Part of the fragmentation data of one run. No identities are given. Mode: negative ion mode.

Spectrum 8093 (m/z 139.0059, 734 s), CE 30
# s > 20 %
96.9588, 139.0060

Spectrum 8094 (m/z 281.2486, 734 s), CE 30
# s > 20 %
281.2485
# w ≤ 5 %
176.0812, 186.8794

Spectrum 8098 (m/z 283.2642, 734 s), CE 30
# s > 20 %
283.2643
# w ≤ 5 %
70.8143, 216.2208

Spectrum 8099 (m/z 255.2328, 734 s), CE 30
# s > 20 %
255.2328
# w ≤ 5 %
214.1539

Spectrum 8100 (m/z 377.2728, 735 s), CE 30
# s > 20 %
127.6331, 132.7552, 144.5798, 184.4799, 202.6200, 220.6547, 241.0918

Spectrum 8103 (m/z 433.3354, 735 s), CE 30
# s > 20 %
213.0713, 213.0959, 331.2693
# m 5–20 %
217.0824, 244.9748, 304.2558, 363.7646

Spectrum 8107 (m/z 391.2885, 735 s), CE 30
# s > 20 %
214.2788, 331.2671
# m 5–20 %
72.4211, 110.3292, 126.6510, 129.6943

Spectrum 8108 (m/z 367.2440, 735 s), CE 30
# s > 20 %
82.0451, 95.7994, 99.2953, 133.4306, 159.5089, 162.7517, 163.6053, 167.4250, 218.6754, 218.6964

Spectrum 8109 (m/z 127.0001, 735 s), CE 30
# s > 20 %
79.1000, 103.7545

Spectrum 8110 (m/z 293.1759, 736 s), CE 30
# s > 20 %
220.1464, 221.1544, 236.1052, 293.1781
# m 5–20 %
96.9588, 193.1590
# w ≤ 5 %
71.0124, 192.1149, 249.1857

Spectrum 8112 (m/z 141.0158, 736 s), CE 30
# s > 20 %
98.9546

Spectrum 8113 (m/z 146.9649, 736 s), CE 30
# s > 20 %
72.0054, 74.9603, 82.9888, 85.0727, 89.9044, 90.9994, 94.1158, 108.0367, 132.8992, 133.1685, 141.0563, 144.9267

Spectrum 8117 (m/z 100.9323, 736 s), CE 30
# s > 20 %
100.9323
# w ≤ 5 %
90.0508

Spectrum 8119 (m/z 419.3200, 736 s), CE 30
# s > 20 %
97.0642, 113.0599, 144.0772, 157.9641, 206.9029, 214.7897, 361.4211

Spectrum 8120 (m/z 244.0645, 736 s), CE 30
# s > 20 %
100.9324, 115.9195, 158.9745, 184.0428
# m 5–20 %
166.0320, 217.9016
# w ≤ 5 %
116.9273

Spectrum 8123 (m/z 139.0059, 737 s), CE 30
# s > 20 %
96.9588, 139.0059

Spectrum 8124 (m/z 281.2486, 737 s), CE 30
# s > 20 %
281.2486
# w ≤ 5 %
184.2198

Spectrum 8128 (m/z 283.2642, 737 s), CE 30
# s > 20 %
283.2642
# w ≤ 5 %
216.2357

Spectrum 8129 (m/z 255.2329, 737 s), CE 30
# s > 20 %
255.2328
# w ≤ 5 %
214.1587

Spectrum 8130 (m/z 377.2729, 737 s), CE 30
# s > 20 %
97.0648, 105.5460, 122.9024, 127.3597, 220.6724, 234.2766, 242.6583

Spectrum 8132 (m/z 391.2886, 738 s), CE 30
# s > 20 %
331.2678
# m 5–20 %
96.8952, 304.2352, 327.0799

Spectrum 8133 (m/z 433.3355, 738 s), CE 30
# s > 20 %
213.0807, 331.2679, 373.3167
# m 5–20 %
87.0075, 96.1232, 97.8526, 244.9778, 304.2559, 348.1208

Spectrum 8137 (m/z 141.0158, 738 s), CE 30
# s > 20 %
88.3394, 98.9542, 119.4967

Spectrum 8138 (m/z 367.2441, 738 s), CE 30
# s > 20 %
148.9806, 242.1052, 311.8282

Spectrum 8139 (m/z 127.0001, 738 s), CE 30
# s > 20 %
85.2120

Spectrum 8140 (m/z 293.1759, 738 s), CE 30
# s > 20 %
220.1467, 221.1544, 236.1051, 293.1780
# m 5–20 %
71.0125, 192.1151, 193.1600
# w ≤ 5 %
96.9589, 249.1856

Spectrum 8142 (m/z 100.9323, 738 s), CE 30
# s > 20 %
100.9323
# w ≤ 5 %
84.0269

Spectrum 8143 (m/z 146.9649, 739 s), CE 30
# s > 20 %
73.4413, 78.5486, 82.8485, 115.7103

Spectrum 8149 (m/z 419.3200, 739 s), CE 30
# s > 20 %
94.0505, 113.0593, 118.9144, 192.9175

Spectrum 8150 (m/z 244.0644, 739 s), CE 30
# s > 20 %
100.9324, 115.9195, 158.9745, 184.0427
# m 5–20 %
116.9273, 217.9003

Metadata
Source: Homo sapiens
Mass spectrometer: Thermo Q Exactive HF hybrid Orbitrap
Preparation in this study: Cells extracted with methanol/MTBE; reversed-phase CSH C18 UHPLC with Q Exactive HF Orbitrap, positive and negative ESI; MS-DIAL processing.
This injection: genotype: HADHA mutant; time: 12 days; method: reversed phase C18, negative mode; material: iPSC-derived cardiomyocytes; mass range: lowmz; treatment: fatty acid supplementation
Title: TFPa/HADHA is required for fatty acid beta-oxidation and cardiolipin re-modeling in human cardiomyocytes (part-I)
